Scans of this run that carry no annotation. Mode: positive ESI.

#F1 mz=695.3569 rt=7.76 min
MZ: 201.2538,238.2718,292.2427,294.3605,358.2676,398.3100,420.5173,441.4326,442.5014,537.4278,605.5126,619.5502,629.4554,635.2450,637.3627,638.2477,651.2682,655.5069,656.7608,657.5522,659.0087,659.9554,662.5788,663.7251,677.8788,686.5583,687.4007,695.3582
Relative intensity: 7,6,5,7,15,10,7,5,5,6,12,14,11,6,96,19,6,6,47,14,34,7,7,8,5,100,28,6

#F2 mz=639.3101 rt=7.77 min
MZ: 337.0242,338.0275,339.0291,393.0866,394.0897,395.0921,470.1216,471.1249,525.1794,526.1843,527.1868,581.2451,582.2463,583.2493,639.3121
Relative intensity: 3,3,3,5,8,7,2,3,3,17,30,3,33,100,16

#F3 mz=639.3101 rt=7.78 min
MZ: 526.2227,581.5915,582.3517,583.2036
Relative intensity: 3,19,100,43

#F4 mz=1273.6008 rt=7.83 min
MZ: 91.8660,126.0340,132.0061,134.8304,393.0835,448.3156,469.1046,474.8194,483.7887,510.1302,525.1770,526.1708,557.8002,579.0319,581.2433,595.3769,609.7629,637.3067,669.5284,761.4825,831.5248,833.4045,858.8705,1078.9904,1131.2753,1211.6439,1236.2329
Relative intensity: 4,3,4,3,8,4,5,5,4,5,27,6,4,4,100,4,4,22,4,5,4,4,5,4,4,4,4

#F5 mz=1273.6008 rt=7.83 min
MZ: 469.0737,525.1431,581.1954,637.2722
Relative intensity: 2,14,42,100

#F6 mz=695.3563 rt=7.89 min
MZ: 184.0776,211.9364,224.2213,226.1249,239.2097,450.3505,461.4572,496.4361,592.1629,605.7534,629.3527,637.5095,638.4063,639.1847,654.3513,656.0114,657.0815,658.6149,659.4461,660.7518,661.4798,667.3160,676.5322,679.4554,686.7667,687.3724,692.4554
Relative intensity: 22,14,2,6,6,8,11,4,3,10,4,20,16,10,16,20,23,24,8,3,13,6,6,7,100,18,7

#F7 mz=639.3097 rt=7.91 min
MZ: 337.0236,338.0270,339.0284,393.0861,394.0895,395.0913,471.1237,525.1777,526.1835,527.1864,581.2460,582.2458,583.2486,639.3114
Relative intensity: 3,3,3,5,9,7,2,3,17,29,2,35,100,16

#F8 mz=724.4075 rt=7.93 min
MZ: 184.1451,262.1371,280.2422,296.3508,409.1943,445.4023,448.4995,576.9233,585.9123,596.5883,603.6749,612.1960,632.2032,637.2999,638.3118,647.4396,648.4460,659.3277,663.3137,665.4331,666.6367,675.5291,680.5082,684.3966,690.7425,692.6526,706.6109,707.5078
Relative intensity: 3,4,3,7,4,6,3,4,5,4,3,3,7,36,100,7,4,9,12,11,6,21,4,5,6,10,24,13

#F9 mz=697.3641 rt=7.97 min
MZ: 163.1999,256.2302,277.3040,308.3627,325.8832,379.2549,439.5197,489.3787,524.4173,543.4191,580.4963,589.5613,594.2635,600.2645,609.4835,621.4470,636.4265,637.3781,638.4557,639.5491,641.3108,659.2838,660.2749,664.6981,665.5527,679.5312,680.4214,688.4977
Relative intensity: 5,9,8,6,8,7,6,5,5,5,4,8,5,4,7,11,6,100,47,55,13,31,19,6,11,22,7,30

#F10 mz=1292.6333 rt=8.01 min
MZ: 341.2244,397.1971,623.5219,651.4623,654.3517,655.4628,656.4501,659.3412,660.2673,698.6439,974.5222,975.1439,990.7494,1086.6227,1127.1113,1195.1941,1228.5935,1233.6359,1249.4301,1274.4597
Relative intensity: 2,7,9,3,9,13,30,7,7,7,100,24,13,8,5,4,3,5,11,4

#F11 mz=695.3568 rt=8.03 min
MZ: 269.8706,293.0051,294.1080,319.2608,358.1857,367.1451,402.4553,403.0744,414.2899,431.3205,435.3772,436.4268,465.2573,501.3346,510.2765,517.2145,524.9359,533.2731,558.4335,605.5081,610.2276,619.5743,637.4791,659.2264,660.4465,663.7230,676.3454,677.3287
Relative intensity: 11,20,12,12,17,15,10,14,27,20,17,100,10,11,11,14,21,10,12,32,16,19,71,18,18,22,12,42

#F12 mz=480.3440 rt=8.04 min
MZ: 104.0880,125.0471,181.0175,184.0569,240.0570,339.2966,421.2676,461.4026,462.2829,480.3399
Relative intensity: 14,2,8,3,12,3,2,1,12,100

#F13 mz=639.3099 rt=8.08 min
MZ: 337.0226,338.0260,359.2172,393.0857,394.0900,395.0925,471.1249,525.1696,526.1842,527.1865,582.2457,583.2487,621.4433,639.3184
Relative intensity: 3,3,10,5,9,6,4,2,17,29,21,100,5,15

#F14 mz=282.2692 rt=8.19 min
MZ: 185.1993,246.2595,264.2859,265.2130
Relative intensity: 2,46,100,4

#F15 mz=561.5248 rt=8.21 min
MZ: 198.1816,236.0577,245.2957,246.3096,247.2996,263.2281,264.1918,265.1581,280.2352,281.2527,282.2545,318.3460,319.2861,320.2043,338.1926,524.4759,525.5597,542.5706,543.4595,544.2944
Relative intensity: 4,6,6,6,2,8,15,8,60,100,47,4,2,4,2,6,7,10,22,2

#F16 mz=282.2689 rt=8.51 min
MZ: 166.1643,185.1630,222.2460,246.2367,247.2191,264.2379,265.2090
Relative intensity: 2,2,3,43,2,100,5

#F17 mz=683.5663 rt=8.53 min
MZ: 158.0866,170.1096,172.1842,188.1005,200.0754,202.1292,230.1064,242.1722,245.2003,256.1860,259.2317,263.2455,277.1856,280.2465,294.1872,296.2480,312.2429,330.3264,354.2846,386.3074,469.3172,483.4008,607.5332,623.5711,625.4410,627.2844
Relative intensity: 6,7,7,11,4,8,3,2,4,8,9,5,2,33,15,10,16,2,13,2,4,4,2,2,100,12

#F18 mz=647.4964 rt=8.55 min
MZ: 180.0892,194.1056,206.1208,209.1129,220.1167,222.0622,223.0963,224.1327,280.1577,318.2440,319.2057,320.2681,334.2516,336.3153,350.2403,351.2106,352.2488,365.2490,377.1785,406.2676,476.3741,490.3783,493.3227,505.3959,519.3779,562.2348,589.4833,629.4966
Relative intensity: 9,12,12,3,96,5,8,3,3,92,9,71,7,3,100,36,21,64,15,3,9,27,3,5,35,3,4,4

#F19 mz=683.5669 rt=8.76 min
MZ: 156.1691,158.0521,170.0642,172.1489,188.0549,200.0693,202.1929,216.0868,245.2770,256.2106,259.1187,263.1800,277.2562,280.2337,294.2179,295.2013,296.2212,312.2216,316.1748,354.2542,355.3129,370.2021,386.3084,440.3325,469.2953,483.3367,624.6755,625.4608
Relative intensity: 3,12,11,3,21,5,4,5,4,18,10,7,5,38,23,3,14,30,3,18,3,3,4,4,4,4,12,100

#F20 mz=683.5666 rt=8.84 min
MZ: 158.0896,165.1724,170.1022,172.0914,188.0854,200.1213,202.0919,216.1272,218.1122,242.2279,245.1885,256.1534,259.1238,263.1833,277.1768,280.2216,294.1712,295.2320,296.1974,312.2412,354.2965,386.1961,422.3124,440.2670,469.3291,607.4742,624.8453,625.4762
Relative intensity: 12,3,16,3,22,8,5,4,4,4,6,13,18,7,4,43,25,3,14,31,20,5,3,4,6,3,19,100

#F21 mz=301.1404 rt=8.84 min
MZ: 245.0786,301.1415
Relative intensity: 1,100

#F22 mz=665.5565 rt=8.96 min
MZ: 170.1349,172.1182,193.1684,198.1270,202.0786,210.1406,241.2497,256.1621,259.2434,276.2166,277.1776,279.1863,280.2313,292.1880,294.2225,296.2121,298.2210,310.3027,312.3711,328.2300,354.3808,368.2883,369.3610,575.5411,589.5729,607.4164,609.2858
Relative intensity: 4,7,3,5,3,5,3,5,5,9,11,2,11,4,55,14,3,3,3,17,5,7,4,3,4,100,5

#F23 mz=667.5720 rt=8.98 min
MZ: 172.1212,184.1187,198.1472,242.1841,256.2874,259.2197,261.1902,276.3221,277.2223,278.2587,279.2206,280.2483,282.2346,294.2356,295.2376,296.2545,312.2520,330.2397,353.3452,354.2843,355.3200,370.2889,420.3872,547.3987,573.6176,591.5222,608.7659,609.5599
Relative intensity: 6,5,4,7,10,5,5,5,6,14,12,20,5,20,10,86,6,16,4,20,4,10,14,13,5,20,14,100

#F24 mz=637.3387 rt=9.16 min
MZ: 165.0314,229.0993,239.0838,241.0629,297.1257,353.1883,354.1915,393.0872,469.1573,525.1533,525.2228,526.2267,581.2836,582.2882,637.3428
Relative intensity: 17,3,3,9,13,100,13,4,2,4,24,4,86,19,86

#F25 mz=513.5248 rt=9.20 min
MZ: 105.9825,133.0859,146.9817,214.0369,256.2631,257.2668,257.9955,258.2700,319.9669,348.7372,367.3210,403.2210,417.3732,419.7424,448.3257,468.2996,499.4155,508.3208
Relative intensity: 11,20,100,12,28,67,35,23,11,13,47,13,13,10,11,17,12,13

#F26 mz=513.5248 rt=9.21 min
MZ: 256.2746,257.2572,258.2271,468.2780,495.4099,496.3995,504.8984
Relative intensity: 52,100,58,3,3,2,8

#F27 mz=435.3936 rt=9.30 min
MZ: 109.1423,154.1359,171.1512,400.3861,417.4436,418.3790
Relative intensity: 2,43,100,3,7,61

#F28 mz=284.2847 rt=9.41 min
MZ: 128.1375,142.1541,150.1800,152.1465,164.2042,178.1785,185.1875,192.2001,199.2232,213.2393,227.2149,247.2281,248.2700,249.2622,266.2532,267.2189
Relative intensity: 2,2,2,2,3,2,2,2,3,3,3,3,61,5,100,10

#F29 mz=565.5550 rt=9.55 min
MZ: 266.2127,282.2992,283.2627,284.2563
Relative intensity: 3,50,100,55

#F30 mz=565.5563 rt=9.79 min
MZ: 265.2546,266.2346,282.2822,283.2470,284.2306,505.1985,547.3527,548.3943
Relative intensity: 2,4,51,100,49,2,4,2

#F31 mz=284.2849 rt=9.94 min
MZ: 150.1736,152.1859,164.1963,171.1694,178.1920,185.2284,199.2378,227.2717,248.2851,266.2834,267.2651
Relative intensity: 2,2,3,2,2,2,2,3,58,100,3

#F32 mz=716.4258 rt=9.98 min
MZ: 165.0874,184.0642,191.1064,207.1821,285.2055,410.1479,435.2759,466.3561,508.2734,510.3588,546.1174,547.6624,548.3187,573.4911,596.3935,604.3409,613.2809,630.7452,631.4833,656.4729,657.4455,658.4193,659.3992,660.3559,672.2521,697.6708,698.4580,699.5283
Relative intensity: 4,5,7,59,7,100,4,3,11,4,4,16,31,3,4,17,3,4,14,7,12,12,8,42,3,5,10,14

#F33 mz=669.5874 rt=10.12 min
MZ: 155.0793,172.0837,230.1279,231.0815,242.1313,245.1693,256.1351,263.2014,279.2776,280.2173,281.2143,296.2006,298.1809,316.2532,332.2131,338.2588,354.2415,355.2597,372.2647,426.3514,455.2936,469.3315,609.5829,611.4232
Relative intensity: 3,11,9,2,5,3,13,5,3,24,4,14,68,5,18,3,26,2,8,5,6,11,2,100

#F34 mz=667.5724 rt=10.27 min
MZ: 155.1060,158.0766,170.0689,172.1557,188.1423,202.1829,242.2033,243.1718,256.1620,258.1528,261.2039,272.1261,278.2742,279.1968,280.2356,294.2768,296.2410,312.2605,330.1948,354.3168,370.2834,371.3435,573.5394,591.5590,592.6215,608.3738,609.4689,610.2208
Relative intensity: 3,5,3,13,4,8,3,3,8,3,4,5,8,13,17,4,73,3,5,12,10,4,3,4,3,8,100,3

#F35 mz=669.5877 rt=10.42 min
MZ: 172.1148,230.1017,242.1725,263.2633,278.9828,280.2375,281.3046,296.2360,297.2790,298.2456,316.3079,332.1993,354.2849,355.3026,372.2964,440.3560,455.3940,584.5844,609.3920,610.2799,611.5081
Relative intensity: 8,7,11,3,2,18,3,10,3,47,4,15,18,3,8,3,11,2,2,5,100

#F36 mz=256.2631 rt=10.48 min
MZ: 86.1034,95.0506,102.1102,114.1180,139.1600,142.1131,164.0479,170.1402,197.0167,198.0063,200.1096,201.2474,202.0902,210.2499,216.0102,217.8907,220.2023,228.2587,238.1476,256.2670
Relative intensity: 1,2,3,1,3,2,1,6,2,1,1,1,1,1,1,1,1,1,8,100

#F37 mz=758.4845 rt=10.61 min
MZ: 118.9010,128.9543,147.0653,158.1924,164.9205,184.0733,186.0453,191.1426,219.1771,244.9834,258.0898,281.0507,283.2632,341.0220,379.3946,499.0806,505.2346,509.6060,532.2576,572.3140,575.4243,699.5483
Relative intensity: 6,10,10,7,27,100,6,16,8,5,6,22,11,12,5,6,11,7,10,5,10,6

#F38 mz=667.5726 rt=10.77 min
MZ: 155.0457,158.0555,170.0894,172.0831,185.1288,188.0691,202.0648,230.1882,243.0983,245.2707,256.1852,261.2683,263.1736,272.1266,278.1878,279.1689,280.2021,294.2414,296.1853,300.1754,330.2111,354.2591,355.3157,370.3200,371.2360,591.4387,608.2372,609.4482
Relative intensity: 4,4,5,17,5,5,25,4,3,5,11,5,9,12,6,11,38,4,89,4,4,23,4,21,5,4,4,100

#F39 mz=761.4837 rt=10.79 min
MZ: 203.0879,219.1008,520.2429,576.2682,632.2349,688.2880,742.6969,743.7841,744.4582,761.4807
Relative intensity: 7,100,2,4,6,14,2,7,14,2

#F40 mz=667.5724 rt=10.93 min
MZ: 149.0603,155.1025,167.1710,170.1702,172.1338,184.1504,185.1306,202.1309,230.1681,242.1662,243.2115,245.2054,256.1705,261.2779,263.2411,272.1544,278.2485,279.2839,280.2681,294.2418,296.2341,314.2714,330.1713,354.2974,355.3262,370.3203,371.4120,609.4761
Relative intensity: 4,8,6,3,33,7,9,35,8,6,3,6,9,5,12,16,6,11,49,2,62,5,6,28,4,24,4,100

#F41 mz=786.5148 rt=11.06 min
MZ: 102.9261,133.9299,184.0737,191.8734,194.1150,219.1751,229.0096,236.1259,246.8726,272.2388,302.1383,332.2550,350.1724,473.3730,505.7346,781.0681
Relative intensity: 9,11,100,11,16,18,9,81,10,13,12,33,17,35,12,13

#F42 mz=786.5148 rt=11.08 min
MZ: 184.1340,194.0838,219.2238,236.1784,350.2115,433.4219,473.3406,474.3789,477.4415,501.7208,568.2197,598.5822,620.5246,629.6663,670.1984,701.3110,704.2932,705.1901,726.3627,727.3748,728.3408,729.0235,730.3008,756.3057,757.1946,764.3862,768.1816,769.4681
Relative intensity: 6,6,6,11,64,19,37,8,6,5,100,4,5,8,5,24,10,6,8,16,12,5,10,8,5,4,13,13

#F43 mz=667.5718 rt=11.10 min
MZ: 155.0061,158.0382,167.0540,170.0637,172.0585,184.1994,185.0977,188.0802,202.0700,243.1503,245.2358,256.1508,258.1534,261.1644,263.1997,272.2161,278.2392,279.1709,280.2221,296.2218,330.2300,354.2527,370.3299,436.3831,591.5104,607.6077,609.4107,611.3079
Relative intensity: 4,6,4,4,17,3,5,11,20,3,3,5,5,6,6,13,8,8,36,56,3,23,21,3,3,5,100,3

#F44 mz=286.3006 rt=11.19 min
MZ: 88.1544,102.1697,284.6981
Relative intensity: 3,3,100

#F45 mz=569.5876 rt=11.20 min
MZ: 284.2899,285.2804,286.3140,317.2293,476.5813,477.2868,487.0708,533.3438,551.4319,552.5391
Relative intensity: 53,100,58,4,2,3,3,3,13,9

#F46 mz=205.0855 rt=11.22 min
MZ: 106.1026,121.1019,135.1169,149.1323,205.0864
Relative intensity: 24,35,49,49,100

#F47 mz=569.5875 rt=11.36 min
MZ: 284.2559,285.2628,286.2491,338.1723,339.2993,476.2806,477.3388
Relative intensity: 54,100,53,3,3,3,12

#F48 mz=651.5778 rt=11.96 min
MZ: 155.1459,158.1045,169.1493,172.0548,186.1596,242.1847,256.1133,261.3039,263.2065,278.2145,279.2491,280.2066,296.2013,314.3141,354.2629,355.3164,451.4227,465.4837,575.5703,591.3464,593.5019,615.5452,633.4329
Relative intensity: 4,3,2,21,19,4,35,3,10,3,4,44,33,8,100,9,2,9,8,5,39,3,5

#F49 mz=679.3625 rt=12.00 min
MZ: 290.7739,399.2487,500.5200,518.5120,559.5205,560.3604,561.3953,563.0974,564.7734,581.5179,583.4442,594.2748,595.1771,597.2753,598.4195,616.9029,617.6741,619.3837,620.6738,621.3605,622.4025,623.4659,635.3940,637.3196,652.4372,661.5264,662.4503,663.5021
Relative intensity: 2,3,4,5,3,18,4,5,3,2,2,6,9,6,3,4,4,31,19,100,12,4,4,3,3,26,46,11

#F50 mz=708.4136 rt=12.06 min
MZ: 474.4996,519.4468,559.8928,586.7200,588.3981,620.4307,621.3365,622.3378,623.4639,624.4651,625.4219,626.4810,643.3995,645.3214,646.6064,647.5598,648.4153,649.3285,650.3561,653.5390,655.5864,664.7692,665.4794,666.2796,678.7324,689.4080,690.2599,691.6030
Relative intensity: 4,4,5,5,14,6,84,100,26,6,5,20,7,4,9,5,10,7,26,3,3,6,3,5,10,9,5,27

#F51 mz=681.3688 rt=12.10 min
MZ: 227.2382,262.3250,314.1241,349.1093,366.3444,371.2967,377.8684,385.4265,403.6933,484.2094,500.5640,501.6983,518.4241,547.0292,561.1315,596.4902,599.3933,620.7352,621.4678,622.4010,623.5624,625.4698,637.3783,639.4375,654.7167,662.4514,663.4277,672.9579
Relative intensity: 5,10,3,3,4,4,4,4,4,4,23,6,3,8,10,5,4,17,35,100,7,8,5,13,4,9,10,5

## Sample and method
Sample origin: Homo sapiens
Extract: modified Folch chloroform/methanol
Material: plasma
Method: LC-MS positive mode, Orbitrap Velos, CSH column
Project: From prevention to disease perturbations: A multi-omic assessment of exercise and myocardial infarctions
